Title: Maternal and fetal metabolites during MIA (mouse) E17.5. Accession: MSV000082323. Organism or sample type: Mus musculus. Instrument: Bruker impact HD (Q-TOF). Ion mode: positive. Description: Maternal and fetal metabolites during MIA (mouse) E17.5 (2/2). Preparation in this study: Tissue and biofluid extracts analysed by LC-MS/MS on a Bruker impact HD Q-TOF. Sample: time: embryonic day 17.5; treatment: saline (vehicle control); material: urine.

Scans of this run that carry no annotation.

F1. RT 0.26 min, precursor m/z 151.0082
76.0172 6
76.0754 100
82.0145 4
110.0074 4
120.0617 5
124.0178 4
127.0968 3
128.0146 3
146.0312 5

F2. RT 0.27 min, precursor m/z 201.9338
109.0752 3
126.1044 19
141.0708 5
144.9900 4
199.9898 4
201.9340 100

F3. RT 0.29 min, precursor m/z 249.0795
129.0185 16
138.0539 41
146.0438 8
147.0254 35
161.0518 33
165.0336 31
179.0435 11
188.0991 10
189.0468 76
190.0472 15
191.0428 11
207.0580 100
208.0605 10
209.0534 9

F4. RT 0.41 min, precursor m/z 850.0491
248.9232 3
299.9337 3
320.9094 3
359.9522 5
451.9438 3
471.9549 3
543.9650 6
583.9803 3
675.9805 14
677.0043 3
695.9789 4
807.9988 100
809.0156 14
850.0468 31

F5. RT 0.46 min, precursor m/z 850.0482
215.0177 5
337.9473 2
392.4297 2
431.9531 2
543.9713 3
558.9275 3
563.9687 4
655.9607 3
675.9780 11
676.9838 3
807.7862 3
808.0012 100
808.9993 13
850.0435 46

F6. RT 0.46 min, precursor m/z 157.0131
98.0607 10
111.0055 32
113.0223 8
122.0184 14
125.0068 6
129.9789 9
138.9705 15
139.0021 100
157.0115 85

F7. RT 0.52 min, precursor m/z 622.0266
245.9367 4
247.9304 6
288.9318 5
289.9433 8
291.9513 5
331.9633 4
350.9230 3
393.9775 4
428.9484 3
457.9897 4
475.9869 5
477.9885 5
540.0045 13
622.0267 100

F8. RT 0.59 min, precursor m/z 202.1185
114.0564 7
130.9799 8
140.1170 6
158.0887 3
158.1315 14
159.0652 5
159.0847 8
169.9270 4
172.0073 8
172.1058 7
177.0098 5
186.1165 6
202.1184 100

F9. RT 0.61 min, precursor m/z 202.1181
86.0317 7
99.1089 11
109.1014 7
110.1073 9
124.9934 9
127.9544 8
134.0639 7
137.1322 7
141.0716 7
144.0658 11
144.9642 9
158.1252 7
165.9684 7
202.1187 100

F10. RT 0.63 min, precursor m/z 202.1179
116.9755 12
119.0794 10
130.0247 8
130.9395 12
147.0325 14
157.0762 8
158.0467 10
158.1290 10
160.0503 9
160.9668 14
178.9737 12
178.9994 10
184.9709 12
202.1193 100

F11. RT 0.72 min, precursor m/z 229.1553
99.0428 10
115.9548 13
133.9690 13
141.9624 12
142.0281 9
146.9593 8
152.0312 8
168.0613 16
181.9486 16
201.9563 12
202.0908 10
212.0964 8
220.0556 12
229.1579 100

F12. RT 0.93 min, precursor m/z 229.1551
83.0463 10
141.9559 8
144.0087 10
155.1048 6
158.0482 7
159.9736 8
168.0607 9
187.9568 9
188.9780 8
207.0114 5
211.9792 17
229.1559 100
